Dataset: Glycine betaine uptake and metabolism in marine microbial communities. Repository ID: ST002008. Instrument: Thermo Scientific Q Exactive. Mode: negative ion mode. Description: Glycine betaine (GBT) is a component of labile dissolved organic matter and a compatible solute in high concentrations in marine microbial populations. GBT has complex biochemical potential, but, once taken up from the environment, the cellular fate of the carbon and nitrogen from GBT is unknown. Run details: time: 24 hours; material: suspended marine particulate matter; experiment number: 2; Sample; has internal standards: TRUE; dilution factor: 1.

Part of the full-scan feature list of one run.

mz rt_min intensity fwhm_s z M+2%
146.0350 16.48 1.2e5 4 - -
202.0730 16.48 1.2e5 7 - -
129.0911 16.48 1.1e5 7 - -
159.0668 16.50 3.0e5 20 - -
162.0665 16.50 1.9e5 7 - -
144.0558 16.50 1.2e5 5 - -
182.9550 16.50 1.1e5 9 - -
96.0079 16.51 1.2e5 11 - -
223.9249 16.51 9.4e4 8 - -
227.9503 16.53 2.1e5 29 - -
61.9982 16.54 1.8e5 25 - -
304.9207 16.54 1.1e5 13 - -
60.8696 16.56 5.9e5 13 - -
314.8815 16.56 1.1e5 14 - -
80.9155 16.56 1.1e5 8 - -
211.9173 16.58 9.7e4 8 - -
227.9155 16.61 1.9e5 6 - -
116.9334 16.61 9.9e4 15 - -
61.0025 16.62 3.0e5 6 - -
112.9981 16.62 7.4e4 5 - -
130.0401 16.64 5.4e5 6 - -
146.0714 16.64 2.1e5 10 - -
120.0556 16.66 6.1e5 21 - -
131.0353 16.66 5.4e5 5 - -
121.0509 16.66 5.3e5 6 - -
118.0399 16.66 4.4e5 5 - -
90.0086 16.66 3.0e5 13 - -
160.0508 16.66 1.8e5 19 - -
177.0775 16.66 1.7e5 20 - -
173.0463 16.66 1.5e5 8 - -
85.0283 16.66 9.1e4 8 - -
133.0591 16.66 8.7e4 4 - -
61.0050 16.67 2.1e5 18 - -
141.0005 16.69 1.3e5 26 - -
61.0052 16.70 2.2e5 10 - -
203.9283 16.70 1.3e5 8 - -
66.0086 16.72 5.9e5 9 - -
61.0169 16.72 2.6e5 37 - -
116.0243 16.72 2.0e5 17 - -
133.0397 16.72 1.7e5 19 - -
